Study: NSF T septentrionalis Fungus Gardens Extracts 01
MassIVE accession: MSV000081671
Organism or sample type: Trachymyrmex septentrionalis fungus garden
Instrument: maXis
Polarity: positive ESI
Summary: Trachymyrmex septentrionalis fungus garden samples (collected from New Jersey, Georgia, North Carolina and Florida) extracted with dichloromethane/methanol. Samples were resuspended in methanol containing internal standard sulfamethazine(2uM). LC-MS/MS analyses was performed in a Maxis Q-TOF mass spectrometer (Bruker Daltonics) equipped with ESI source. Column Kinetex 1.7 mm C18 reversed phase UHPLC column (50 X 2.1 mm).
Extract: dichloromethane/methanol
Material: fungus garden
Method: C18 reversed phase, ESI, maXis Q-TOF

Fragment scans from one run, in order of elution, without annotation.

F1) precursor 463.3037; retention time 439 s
1. 185.1281=10
2. 188.1525=12
3. 197.0841=9
4. 199.1488=11
5. 208.1441=17
6. 239.1807=14
7. 249.1654=12
8. 270.1427=11
9. 271.2402=12
10. 287.1461=13
11. 301.2201=13
12. 315.2276=10
13. 334.9270=13
14. 355.3378=16
15. 356.8746=10
16. 367.3412=11
17. 425.1681=9
18. 463.3044=100

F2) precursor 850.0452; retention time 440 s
1. 358.1152=15
2. 369.2075=16
3. 383.2758=16
4. 391.1163=17
5. 477.3323=18
6. 489.2326=16
7. 505.2824=15
8. 507.9220=14
9. 573.1787=15
10. 605.2087=15
11. 655.2959=14
12. 714.8839=15
13. 727.5117=20
14. 784.5803=14
15. 808.0027=100
16. 809.0005=32
17. 820.4462=15
18. 847.5264=26

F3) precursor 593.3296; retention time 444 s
1. 209.1197=7
2. 243.1764=5
3. 249.1839=5
4. 342.7406=5
5. 359.2070=5
6. 376.2382=7
7. 391.9408=5
8. 399.9492=8
9. 415.3497=5
10. 443.2807=5
11. 465.3076=5
12. 504.7587=7
13. 511.3234=9
14. 538.2940=6
15. 559.0429=6
16. 575.3109=8
17. 591.0776=7
18. 593.3259=100

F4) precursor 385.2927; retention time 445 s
1. 177.1652=4
2. 261.1556=8
3. 277.9945=7
4. 282.2762=4
5. 291.2150=4
6. 296.9700=8
7. 300.3038=12
8. 324.3264=6
9. 337.9987=5
10. 380.9217=6
11. 383.4027=3
12. 385.2939=100

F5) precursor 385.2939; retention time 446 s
1. 199.0242=7
2. 202.1105=13
3. 205.1204=13
4. 216.0926=7
5. 281.2942=5
6. 289.1042=11
7. 323.6906=7
8. 325.2706=6
9. 337.1491=10
10. 369.1302=14
11. 370.1324=7
12. 383.2591=7
13. 385.2894=100

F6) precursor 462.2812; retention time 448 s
1. 199.1498=13
2. 205.1558=15
3. 208.1445=24
4. 209.1334=22
5. 220.1804=13
6. 226.1388=17
7. 230.1105=14
8. 243.1820=16
9. 246.1447=14
10. 290.1340=15
11. 296.1840=16
12. 299.2445=14
13. 350.1556=15
14. 364.1503=13
15. 402.2628=26
16. 409.4080=14
17. 443.3458=16
18. 462.2791=100

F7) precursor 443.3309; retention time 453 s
1. 185.1370=6
2. 191.1467=7
3. 199.1311=7
4. 203.1450=6
5. 213.0821=6
6. 215.0638=7
7. 242.1514=7
8. 245.1593=6
9. 250.1631=5
10. 271.1914=11
11. 275.1590=5
12. 299.1881=5
13. 340.3209=6
14. 341.3179=5
15. 345.3252=7
16. 394.3083=19
17. 399.2797=6
18. 443.3330=100

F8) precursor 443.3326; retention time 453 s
1. 184.0741=5
2. 191.1731=9
3. 196.1135=6
4. 201.1622=6
5. 205.0876=8
6. 216.1427=5
7. 217.1344=10
8. 219.1790=6
9. 238.1656=6
10. 267.1925=8
11. 268.1711=8
12. 270.1837=11
13. 283.2655=13
14. 293.1400=6
15. 341.3221=6
16. 379.2599=5
17. 395.3159=5
18. 443.3318=100

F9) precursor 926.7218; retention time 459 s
1. 189.1635=13
2. 201.1610=7
3. 203.1799=11
4. 204.1834=9
5. 207.1748=24
6. 221.1898=10
7. 247.1681=47
8. 248.1718=9
9. 391.3370=9
10. 409.3459=16
11. 437.3420=63
12. 438.3420=17
13. 455.3526=69
14. 456.3538=22
15. 477.3327=100
16. 922.0173=7
17. 923.0119=43
18. 924.0164=9

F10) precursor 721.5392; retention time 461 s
1. 259.1978=41
2. 263.2021=39
3. 267.1965=77
4. 268.1762=72
5. 273.1500=39
6. 286.1775=100
7. 293.2105=42
8. 319.1826=41
9. 329.1798=43
10. 332.1789=39
11. 364.2081=54
12. 367.1346=37
13. 374.8646=42
14. 540.3141=42
15. 577.5305=47
16. 660.3723=39
17. 661.3876=91
18. 719.4796=37

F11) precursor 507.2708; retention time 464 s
1. 173.1328=8
2. 184.0162=10
3. 190.1634=11
4. 193.0883=11
5. 203.1500=7
6. 256.2126=8
7. 263.1282=7
8. 273.1404=13
9. 276.2336=7
10. 343.1978=11
11. 385.2176=7
12. 449.3007=12
13. 457.3510=7
14. 458.3350=11
15. 467.3513=7
16. 471.3490=7
17. 504.3607=8
18. 507.2752=100

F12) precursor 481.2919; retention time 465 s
1. 176.1091=9
2. 190.1218=12
3. 215.0406=11
4. 225.2183=14
5. 228.1175=8
6. 236.1344=10
7. 247.0171=8
8. 279.2043=11
9. 283.1812=9
10. 293.0727=8
11. 355.2248=70
12. 373.2376=14
13. 402.3442=8
14. 463.3126=12
15. 477.4542=10
16. 479.3098=12
17. 479.3506=9
18. 481.2870=100

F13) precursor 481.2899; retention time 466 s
1. 241.1410=9
2. 273.1752=11
3. 277.1071=10
4. 297.2276=12
5. 299.0723=10
6. 301.0632=18
7. 345.2360=9
8. 355.2243=20
9. 356.2176=8
10. 373.2644=7
11. 397.3133=18
12. 421.1487=9
13. 437.2340=8
14. 438.4186=10
15. 462.4776=7
16. 479.2837=9
17. 479.3513=20
18. 481.2887=100

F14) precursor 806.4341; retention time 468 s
1. 184.0729=27
2. 189.1327=7
3. 197.1256=8
4. 247.0800=7
5. 255.0918=7
6. 312.1946=11
7. 313.1999=14
8. 352.2248=9
9. 365.1308=9
10. 372.3082=9
11. 389.2699=6
12. 450.2435=8
13. 568.2284=7
14. 634.2764=9
15. 686.3906=11
16. 746.3988=7
17. 747.4067=10
18. 806.4298=100

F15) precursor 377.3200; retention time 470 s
1. 175.1467=8
2. 182.1030=6
3. 183.1156=5
4. 195.1316=5
5. 197.1445=5
6. 211.1453=13
7. 223.1497=10
8. 223.1855=6
9. 224.1625=7
10. 225.1702=6
11. 237.1602=14
12. 239.1859=7
13. 245.1085=6
14. 253.1946=7
15. 286.1633=7
16. 335.0142=6
17. 356.2056=6
18. 377.3224=100

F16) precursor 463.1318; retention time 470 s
1. 176.1516=9
2. 223.0635=39
3. 225.0417=91
4. 226.0440=20
5. 226.2051=11
6. 227.0413=13
7. 227.1526=9
8. 259.2426=9
9. 267.2115=8
10. 281.0545=42
11. 283.0515=19
12. 284.0290=9
13. 299.0611=100
14. 300.0647=39
15. 301.0530=10
16. 358.0106=9
17. 363.2332=10
18. 401.2992=8

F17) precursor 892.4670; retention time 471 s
1. 173.1362=10
2. 181.1021=10
3. 193.1246=12
4. 218.1951=11
5. 240.1108=11
6. 253.1898=9
7. 283.1742=11
8. 383.2600=12
9. 393.8568=9
10. 416.2515=10
11. 539.3721=9
12. 615.4404=10
13. 760.4743=11
14. 832.4492=16
15. 833.4319=12
16. 877.5094=10
17. 889.5002=9
18. 892.4719=100

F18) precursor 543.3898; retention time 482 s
1. 227.2107=62
2. 228.2122=12
3. 255.2061=10
4. 261.1959=100
5. 262.1960=11
6. 289.1901=46
7. 290.1976=10
8. 323.3000=5
9. 329.2526=5

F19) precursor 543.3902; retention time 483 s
1. 216.1761=4
2. 227.2134=39
3. 228.2121=5
4. 255.2070=26
5. 261.1964=100
6. 262.1988=16
7. 289.1918=24
8. 329.2620=6

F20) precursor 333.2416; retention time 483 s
1. 180.0757=12
2. 197.1313=7
3. 207.0639=10
4. 224.1280=100
5. 235.1407=8
6. 268.0239=6
7. 309.1786=11
8. 331.2163=9

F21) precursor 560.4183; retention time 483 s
1. 173.0986=8
2. 211.0656=8
3. 227.2116=61
4. 255.2050=88
5. 256.2099=15
6. 261.1953=85
7. 262.2007=46
8. 276.1303=8
9. 289.1932=100
10. 291.1982=11
11. 323.3021=14
12. 325.2228=7
13. 351.3058=12
14. 357.2885=10
15. 378.3151=8
16. 389.1762=7
17. 402.2709=18
18. 430.3001=7

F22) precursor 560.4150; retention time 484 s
1. 198.8610=5
2. 227.1869=4
3. 227.2147=24
4. 245.1167=4
5. 255.2058=23
6. 261.1967=100
7. 262.1981=10
8. 289.1897=49
9. 290.2044=10
10. 322.2095=6
11. 329.2478=5
12. 357.2562=7
13. 380.3486=4
14. 402.2759=4
15. 412.2927=5
16. 430.2368=6
17. 464.3603=4
18. 558.3431=9

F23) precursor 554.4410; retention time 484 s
1. 195.0343=10
2. 209.1437=9
3. 225.1532=7
4. 244.1414=7
5. 253.1539=12
6. 261.1864=8
7. 283.2654=15
8. 287.1278=9
9. 289.1548=7
10. 333.1607=8
11. 340.3208=100
12. 341.3278=11
13. 366.3360=11
14. 439.3069=6
15. 445.1779=7
16. 524.9807=8
17. 545.9344=7
18. 551.2150=8

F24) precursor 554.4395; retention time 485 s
1. 217.1952=8
2. 247.0954=9
3. 283.2652=13
4. 337.1094=9
5. 340.3200=100
6. 341.3232=35
7. 356.3137=9
8. 368.3188=8
9. 389.2490=8
10. 395.4344=18
11. 421.1982=8
12. 449.4488=8
13. 494.2798=9
14. 495.3391=9
15. 498.3659=9
16. 505.3248=9
17. 521.2107=8
18. 551.2489=10

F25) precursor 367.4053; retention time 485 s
1. 215.9858=8
2. 230.9238=4
3. 256.2970=18
4. 259.2517=5
5. 316.2076=6
6. 367.4028=100

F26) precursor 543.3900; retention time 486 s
1. 182.1917=6
2. 203.1371=5
3. 227.2115=38
4. 227.2811=6
5. 228.2175=6
6. 255.1996=5
7. 261.1968=100
8. 261.2280=14
9. 262.1966=13
10. 289.1914=28
11. 315.1107=6
12. 329.2534=15
13. 375.1776=7
14. 384.2713=6
15. 396.2235=5
16. 459.1041=5
17. 469.2899=6
18. 513.4077=5

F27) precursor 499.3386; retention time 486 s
1. 191.1464=7
2. 201.1251=7
3. 204.0646=5
4. 211.1008=8
5. 218.0947=6
6. 258.1804=7
7. 259.2108=5
8. 289.2461=7
9. 311.2508=5
10. 355.2315=5
11. 378.4179=6
12. 440.3541=5
13. 445.1859=5
14. 478.3347=6
15. 483.2354=6
16. 497.2901=12
17. 497.3861=7
18. 499.3395=100

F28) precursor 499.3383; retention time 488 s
1. 193.0750=22
2. 223.0541=12
3. 245.1475=10
4. 261.1198=10
5. 309.1509=13
6. 310.2041=11
7. 406.3079=11
8. 455.3082=10
9. 465.4534=11
10. 478.3290=12
11. 479.3511=16
12. 480.2893=12
13. 482.3911=10
14. 496.3522=11
15. 497.2985=17
16. 497.3574=23
17. 497.4784=12
18. 499.3390=100

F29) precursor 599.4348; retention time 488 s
1. 319.1913=26
2. 321.2270=7
3. 337.2048=100
4. 338.2091=24
5. 355.2168=27
6. 356.2220=4

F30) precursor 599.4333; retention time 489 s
1. 185.0998=6
2. 229.1245=10
3. 250.1620=9
4. 267.1456=7
5. 291.1723=9
6. 303.2206=10
7. 319.1969=39
8. 320.1935=21
9. 321.2191=9
10. 337.2054=100
11. 338.2099=20
12. 340.2552=10
13. 356.2157=7
14. 370.2024=10
15. 376.2314=6
16. 380.1542=7
17. 432.3155=8
18. 449.3533=10

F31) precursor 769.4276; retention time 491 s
1. 177.0542=100
2. 177.1309=11
3. 178.0617=20
4. 184.0693=19
5. 203.1799=10
6. 235.1723=10
7. 244.0857=9
8. 261.1864=10
9. 271.2375=7
10. 312.2527=10
11. 322.3122=8
12. 329.2657=11
13. 353.4036=9
14. 425.3369=22
15. 435.3290=9
16. 607.0166=7
17. 716.7021=7
18. 767.5440=17

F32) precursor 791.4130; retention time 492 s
1. 177.0673=4
2. 184.0742=5
3. 249.1836=4
4. 256.1196=6
5. 270.2355=4
6. 337.1846=4
7. 397.2229=7
8. 423.1894=4
9. 441.2300=5
10. 441.3540=4
11. 480.3562=4
12. 494.4232=4
13. 633.8798=6
14. 669.3975=8
15. 670.3656=6
16. 670.4172=6
17. 696.3990=5
18. 791.4138=100

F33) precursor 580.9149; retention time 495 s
1. 205.1073=68
2. 208.1093=75
3. 245.0865=84
4. 273.1621=98
5. 309.2109=70
6. 309.3558=97
7. 329.2579=100
8. 379.1973=70
9. 436.3374=90
10. 462.3032=91
11. 505.3322=90
12. 523.2513=78
13. 527.3646=85
14. 562.3605=84
15. 569.1758=68
16. 573.1707=73
17. 577.3575=76
18. 579.2175=75

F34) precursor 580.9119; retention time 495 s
1. 191.1096=89
2. 201.1178=78
3. 216.1257=61
4. 219.0997=76
5. 229.1111=81
6. 233.0422=70
7. 235.1715=59
8. 275.2701=61
9. 282.1024=62
10. 283.2531=100
11. 318.9602=87
12. 320.0897=66
13. 389.2447=88
14. 389.2722=60
15. 447.3128=64
16. 481.4549=66
17. 493.2963=62
18. 579.4092=69

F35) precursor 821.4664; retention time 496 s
1. 184.0692=12
2. 235.1748=14
3. 239.2344=13
4. 250.1077=13
5. 265.1229=11
6. 285.2197=12
7. 374.1750=12
8. 428.7083=14
9. 443.2761=12
10. 494.1210=12
11. 556.3061=12
12. 556.3790=11
13. 574.3381=17
14. 662.4770=14
15. 762.8252=15
16. 818.5468=11
17. 818.5870=15
18. 821.4604=100

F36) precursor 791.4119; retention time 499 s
1. 184.0723=23
2. 193.0940=8
3. 231.1227=7
4. 259.1198=7
5. 304.6894=9
6. 331.2568=7
7. 365.1981=8
8. 397.3350=8
9. 407.2698=8
10. 411.2055=7
11. 477.3895=7
12. 481.3127=13
13. 481.3894=7
14. 504.3733=7
15. 538.5052=7
16. 575.5083=11
17. 789.5349=14
18. 791.4105=100

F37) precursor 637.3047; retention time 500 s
1. 239.0481=9
2. 337.0250=28
3. 393.0862=41
4. 394.0843=7
5. 469.1181=11
6. 525.1791=56
7. 526.1902=17
8. 551.2634=7
9. 552.2734=23
10. 553.2794=7
11. 579.2635=5
12. 581.2406=100
13. 582.2449=40
14. 583.2426=7
15. 637.3101=8

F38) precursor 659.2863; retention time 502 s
1. 200.1024=12
2. 207.1025=11
3. 261.1191=16
4. 294.1179=17
5. 311.1021=12
6. 325.1815=14
7. 341.1339=12
8. 355.2660=15
9. 365.2305=12
10. 379.1506=19
11. 471.2470=16
12. 473.3607=15
13. 494.2973=12
14. 583.2367=12
15. 600.4756=13
16. 611.2190=12
17. 657.4457=15
18. 659.2813=100

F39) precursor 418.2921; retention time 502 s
1. 169.0496=13
2. 189.0215=10
3. 207.0054=16
4. 232.0945=5
5. 259.1949=12
6. 287.2039=4
7. 293.2163=7
8. 306.1698=17
9. 308.1744=5
10. 311.9529=3
11. 318.3267=11
12. 338.0898=6
13. 360.2831=8
14. 369.1957=7
15. 380.3377=7
16. 418.2915=100

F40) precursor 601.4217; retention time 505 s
1. 195.1282=29
2. 197.1143=36
3. 239.0933=31
4. 303.8972=31
5. 325.2185=34
6. 387.2663=38
7. 418.2883=36
8. 437.3416=34
9. 443.2654=31
10. 466.4626=31
11. 491.2574=53
12. 492.1591=39
13. 505.3251=80
14. 521.4070=36
15. 526.3846=41
16. 543.3770=100
17. 556.3280=32
18. 563.3752=93

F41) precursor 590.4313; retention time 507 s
1. 224.1086=15
2. 230.1060=16
3. 237.1627=14
4. 262.1443=18
5. 279.1384=14
6. 281.1380=31
7. 331.2136=18
8. 459.2135=22
9. 474.2769=20
10. 530.3506=49
11. 531.3488=18
12. 533.2518=100
13. 534.2692=21
14. 565.2386=19
15. 569.5307=71
16. 570.5278=44
17. 588.3703=16
18. 588.4226=21

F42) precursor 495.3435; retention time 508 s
1. 175.1476=27
2. 191.0689=15
3. 225.1662=15
4. 239.1112=15
5. 257.2280=47
6. 263.1800=20
7. 292.2141=13
8. 300.9892=16
9. 335.2215=18
10. 358.2768=15
11. 387.2191=14
12. 395.4273=22
13. 421.3070=26
14. 443.3176=17
15. 463.3192=14
16. 479.3250=18
17. 493.3212=28
18. 495.3407=100

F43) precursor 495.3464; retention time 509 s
1. 175.1451=80
2. 217.1659=40
3. 223.0921=39
4. 231.0608=42
5. 248.2057=35
6. 249.1873=37
7. 257.2329=74
8. 264.1696=45
9. 302.2198=34
10. 303.2021=40
11. 329.2491=54
12. 368.2997=36
13. 422.3063=34
14. 441.3393=33
15. 477.3363=39
16. 478.3151=35
17. 493.3259=75
18. 495.3488=100

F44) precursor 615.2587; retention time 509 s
1. 203.0960=10
2. 205.0530=11
3. 228.0873=9
4. 228.1370=9
5. 251.0975=12
6. 273.1168=11
7. 282.1356=9
8. 290.1190=9
9. 290.1405=8
10. 299.1265=10
11. 336.1405=11
12. 412.2479=8
13. 447.7426=13
14. 489.2555=10
15. 539.2430=100
16. 540.2445=45
17. 612.4156=73
18. 612.9127=18

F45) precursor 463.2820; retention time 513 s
1. 179.0713=10
2. 219.1118=12
3. 231.1330=9
4. 245.2221=11
5. 257.1829=12
6. 283.0227=9
7. 291.1841=10
8. 300.0573=11
9. 325.2846=14
10. 351.1753=8
11. 355.2227=87
12. 355.2972=10
13. 356.2231=23
14. 393.9725=13
15. 446.3353=9
16. 452.3894=11
17. 461.4143=8
18. 463.2858=100

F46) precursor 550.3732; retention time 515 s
1. 181.0853=12
2. 192.1028=12
3. 217.1180=22
4. 223.0599=14
5. 225.0417=14
6. 235.1340=16
7. 251.2625=13
8. 258.1523=21
9. 262.1423=39
10. 304.1544=27
11. 305.1608=27
12. 332.2208=44
13. 333.2260=19
14. 341.0292=12
15. 355.0695=13
16. 378.2249=100
17. 476.3455=12
18. 548.4255=11

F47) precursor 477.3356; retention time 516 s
1. 175.0747=9
2. 202.1318=9
3. 217.1978=9
4. 243.1709=8
5. 257.1021=7
6. 257.2248=8
7. 267.2679=8
8. 273.2103=8
9. 280.1559=9
10. 284.1752=8
11. 295.1647=7
12. 309.2803=19
13. 340.2884=9
14. 361.2608=9
15. 363.1777=8
16. 438.3435=8
17. 440.2743=10
18. 477.3347=100

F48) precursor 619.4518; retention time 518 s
1. 203.1040=13
2. 239.0895=14
3. 254.1304=13
4. 268.9986=16
5. 291.2688=15
6. 297.2482=11
7. 309.2578=10
8. 313.1356=12
9. 327.1896=17
10. 339.0703=12
11. 393.2605=12
12. 505.2867=12
13. 560.3882=10
14. 583.4057=14
15. 585.3510=10
16. 603.3449=14
17. 617.4155=100
18. 617.4781=17

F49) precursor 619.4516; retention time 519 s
1. 197.0753=15
2. 253.1015=12
3. 290.9923=13
4. 293.0817=14
5. 309.2228=14
6. 315.2666=12
7. 320.2406=12
8. 399.2691=12
9. 427.2981=22
10. 437.3432=15
11. 506.2682=13
12. 545.1093=13
13. 557.3981=18
14. 563.3624=13
15. 584.4310=15
16. 603.4648=17
17. 617.4121=100
18. 617.5881=16

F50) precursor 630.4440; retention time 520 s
1. 177.1311=36
2. 195.1361=37
3. 277.1802=39
4. 305.0331=28
5. 308.1453=45
6. 313.2083=29
7. 329.2140=29
8. 347.2191=34
9. 349.1911=29
10. 387.2351=57
11. 389.2475=100
12. 447.2867=63
13. 505.3425=58
14. 506.3409=34
15. 563.3794=30
16. 572.3979=53
17. 573.3841=31
18. 628.4335=50

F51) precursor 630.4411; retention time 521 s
1. 203.0713=39
2. 224.1730=32
3. 233.1727=39
4. 235.1404=32
5. 290.1403=45
6. 308.1498=42
7. 331.2069=46
8. 389.2586=100
9. 390.2500=60
10. 429.2889=34
11. 445.2836=33
12. 447.2859=71
13. 448.2950=71
14. 463.2972=43
15. 465.3393=34
16. 505.3351=66
17. 621.4186=68
18. 628.3816=40

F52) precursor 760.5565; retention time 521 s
1. 184.0718=100
2. 184.0982=15
3. 243.2139=14
4. 272.2535=15
5. 274.2493=45
6. 289.1511=13
7. 290.2453=39
8. 308.2586=14
9. 313.2743=18
10. 392.3109=17
11. 411.3589=20
12. 412.3758=17
13. 429.3733=26
14. 514.4669=13
15. 575.5010=66
16. 576.5010=13
17. 577.5218=14
18. 580.4811=16

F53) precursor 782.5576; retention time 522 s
1. 184.0725=100
2. 201.0394=6
3. 203.0498=5
4. 256.9625=6
5. 320.2530=10
6. 359.2168=4
7. 390.2892=5
8. 404.3126=8
9. 420.3150=11
10. 421.3058=4
11. 514.2012=4
12. 554.3312=6
13. 575.4875=5
14. 582.3625=5
15. 599.4623=5
16. 612.3678=16
17. 765.5427=5

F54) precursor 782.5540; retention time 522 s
1. 184.0732=100
2. 201.0363=19
3. 208.0067=5
4. 312.1154=6
5. 320.2483=14
6. 321.2560=5
7. 390.2972=14
8. 404.3106=21
9. 405.3157=5
10. 501.3082=5
11. 520.3373=5
12. 554.3280=15
13. 555.3331=5
14. 582.3678=9
15. 612.3730=11
16. 764.5285=8
17. 765.5333=11
18. 780.4963=5

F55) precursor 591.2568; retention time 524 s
1. 227.1082=3
2. 295.1409=3
3. 335.1272=3
4. 490.2805=3
5. 502.2252=4
6. 503.2386=3
7. 515.2441=5
8. 531.2369=14
9. 532.2416=3
10. 533.2535=8
11. 535.2622=3
12. 545.2639=3
13. 559.2332=6
14. 560.2366=3
15. 589.2277=3
16. 589.2560=4
17. 589.3969=3
18. 591.2630=100

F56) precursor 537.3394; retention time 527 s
1. 180.0654=13
2. 191.1213=15
3. 194.0515=14
4. 236.1313=37
5. 237.1260=16
6. 241.1051=13
7. 293.1760=13
8. 298.1270=14
9. 307.1096=15
10. 320.2583=13
11. 422.2913=13
12. 423.1873=20
13. 424.2086=17
14. 425.2145=25
15. 479.2845=17
16. 535.3239=13
17. 535.4954=23
18. 537.3389=100

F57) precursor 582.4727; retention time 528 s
1. 181.1558=8
2. 183.1221=10
3. 192.0242=7
4. 193.0194=9
5. 239.0782=8
6. 251.1818=8
7. 279.1310=10
8. 305.1715=10
9. 311.2906=36
10. 312.2874=8
11. 353.2036=8
12. 368.3493=100
13. 369.3568=31
14. 381.2850=10
15. 394.3682=9
16. 438.3332=8
17. 580.4055=7
18. 582.4717=8

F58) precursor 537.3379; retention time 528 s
1. 192.1057=16
2. 196.0706=13
3. 211.0653=20
4. 213.0752=21
5. 236.1316=28
6. 249.1112=13
7. 268.9771=14
8. 305.1764=14
9. 315.2081=16
10. 365.1945=37
11. 424.2105=14
12. 425.2072=13
13. 477.3221=27
14. 480.9372=16
15. 492.4674=15
16. 535.3347=16
17. 535.4842=13
18. 537.3410=100

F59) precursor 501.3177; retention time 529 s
1. 187.1412=3
2. 248.1343=3
3. 249.1799=2
4. 261.2507=3
5. 271.9839=2
6. 273.1851=3
7. 287.1906=3
8. 296.2523=2
9. 333.1426=2
10. 351.2528=2
11. 377.3019=2
12. 392.2233=3
13. 425.3452=2
14. 439.2759=2
15. 455.3441=4
16. 483.4307=2
17. 499.3794=2
18. 501.3170=100

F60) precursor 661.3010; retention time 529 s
1. 459.2173=27
2. 460.2255=9
3. 473.2344=31
4. 474.2328=15
5. 487.2494=22
6. 488.2580=9
7. 515.2431=65
8. 516.2473=29
9. 520.2363=7
10. 543.2315=5
11. 547.2708=25
12. 548.2649=8
13. 575.2657=100
14. 576.2681=43
15. 577.2589=6
16. 601.2839=17
17. 602.2821=6
18. 661.2998=37

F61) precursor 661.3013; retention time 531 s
1. 447.3021=29
2. 459.2085=23
3. 473.2287=43
4. 474.2402=17
5. 487.2521=28
6. 488.3029=13
7. 503.2479=12
8. 515.2433=66
9. 516.2442=36
10. 547.2672=34
11. 548.2551=11
12. 563.3610=11
13. 575.2653=100
14. 576.2701=45
15. 601.2857=30
16. 601.3989=12
17. 658.4366=17
18. 661.3033=33

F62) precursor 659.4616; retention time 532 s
1. 197.1296=37
2. 203.1528=38
3. 221.0763=35
4. 233.1776=43
5. 299.2587=34
6. 331.2044=45
7. 365.1083=39
8. 487.2422=41
9. 493.3698=35
10. 505.3412=81
11. 515.2480=35
12. 531.2293=35
13. 563.3647=41
14. 575.2578=100
15. 576.2657=51
16. 582.3528=43
17. 621.4248=34
18. 659.4523=43

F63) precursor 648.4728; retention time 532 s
1. 209.1575=44
2. 245.1545=32
3. 257.2001=32
4. 284.1530=28
5. 291.1912=34
6. 335.2065=32
7. 362.0700=37
8. 383.2475=27
9. 414.2396=39
10. 456.2892=31
11. 473.2836=34
12. 568.4227=33
13. 569.4271=39
14. 590.4024=83
15. 591.3951=33
16. 631.3499=29
17. 646.2499=27
18. 646.4274=100

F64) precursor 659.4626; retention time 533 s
1. 203.1831=52
2. 266.1375=48
3. 269.1901=48
4. 283.2634=44
5. 351.2063=56
6. 371.2377=72
7. 373.2504=44
8. 389.2527=98
9. 515.2547=100
10. 563.4997=56
11. 575.2794=71
12. 576.2653=62
13. 606.2352=51
14. 607.2178=47
15. 621.4224=66
16. 640.4247=46
17. 657.4326=99
18. 657.4752=98

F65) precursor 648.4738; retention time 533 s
1. 228.0440=17
2. 261.0514=19
3. 284.1495=17
4. 291.1945=31
5. 299.1940=20
6. 363.3527=18
7. 367.2673=18
8. 427.3492=21
9. 456.2900=26
10. 462.2790=18
11. 473.2740=17
12. 534.3105=21
13. 538.3103=18
14. 568.4264=58
15. 590.4097=100
16. 645.4366=20
17. 646.4349=80
18. 646.4795=19

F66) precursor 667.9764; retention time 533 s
1. 199.1451=40
2. 238.0973=42
3. 291.2172=61
4. 291.2635=55
5. 371.2442=58
6. 389.2538=82
7. 390.0923=41
8. 447.2943=70
9. 487.2928=40
10. 505.3319=48
11. 537.2863=62
12. 555.3768=41
13. 562.4046=43
14. 621.4136=68
15. 650.4530=52
16. 665.2954=88
17. 665.4241=100
18. 665.4893=76

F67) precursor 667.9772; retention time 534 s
1. 211.1111=28
2. 237.2159=27
3. 297.1261=30
4. 389.2503=29
5. 410.2607=28
6. 429.2855=45
7. 447.2927=100
8. 454.2985=34
9. 505.3530=28
10. 562.3685=27
11. 563.3848=37
12. 621.4348=51
13. 650.4622=38
14. 652.4702=30
15. 664.4927=44
16. 665.3015=44
17. 665.5082=39
18. 666.4401=36

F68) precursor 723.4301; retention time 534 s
1. 192.1307=25
2. 221.0460=22
3. 237.1053=40
4. 285.1801=25
5. 297.1426=47
6. 317.2484=21
7. 361.1690=21
8. 404.2023=20
9. 465.3091=31
10. 519.3377=22
11. 542.4900=36
12. 580.4181=27
13. 605.4559=28
14. 637.4432=21
15. 663.4039=20
16. 664.4068=24
17. 720.4612=21
18. 723.4310=100

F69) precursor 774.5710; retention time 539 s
1. 184.0724=38
2. 257.2263=32
3. 261.2194=40
4. 274.2516=37
5. 275.2362=46
6. 278.2498=28
7. 286.2742=100
8. 287.2770=36
9. 290.2481=77
10. 292.2391=43
11. 308.2587=73
12. 406.3277=31
13. 450.3525=23
14. 451.3559=30
15. 464.3708=24
16. 560.5079=49
17. 561.5129=27
18. 577.5045=38

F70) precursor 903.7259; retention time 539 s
1. 427.3479=4
2. 441.3718=64
3. 442.3736=11
4. 463.3544=100
5. 464.3570=31
6. 481.3618=86
7. 482.3625=21
8. 483.3699=6
9. 575.2698=10
10. 576.2639=5
11. 607.2465=8
12. 608.2747=4
13. 661.2979=8
14. 886.5435=5
15. 900.5218=5
16. 901.5555=19

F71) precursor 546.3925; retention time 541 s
1. 183.0668=39
2. 185.0786=95
3. 199.0912=51
4. 209.0814=63
5. 223.0938=30
6. 227.0954=31
7. 227.1333=32
8. 259.1379=29
9. 326.2745=29
10. 432.2274=50
11. 434.2510=100
12. 437.2059=39
13. 489.3175=73
14. 525.4280=30
15. 537.3422=35
16. 543.4124=40
17. 544.3563=35
18. 544.5081=29

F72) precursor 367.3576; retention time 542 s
1. 200.9041=21
2. 247.0103=38
3. 282.2785=41
4. 284.2973=64
5. 293.9776=49
6. 365.1360=100

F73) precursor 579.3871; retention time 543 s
1. 181.0518=5
2. 219.1764=6
3. 294.1131=6
4. 303.0590=6
5. 350.2360=6
6. 393.3392=6
7. 396.1840=5
8. 411.2010=6
9. 449.2418=14
10. 465.2441=41
11. 467.2574=46
12. 496.3706=6
13. 499.4153=5
14. 505.4815=6
15. 521.3654=6
16. 560.3986=8
17. 577.3718=59
18. 579.3875=100

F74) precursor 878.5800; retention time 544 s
1. 415.1749=82
2. 416.1785=26
3. 433.1838=13
4. 441.3699=36
5. 471.2364=93
6. 472.2397=27
7. 527.2963=100
8. 528.3044=29
9. 529.3028=11
10. 563.2302=18
11. 581.2377=44
12. 582.2400=26
13. 583.3607=21
14. 619.2879=25
15. 675.3542=22
16. 676.3626=14
17. 731.4077=19
18. 732.4174=11
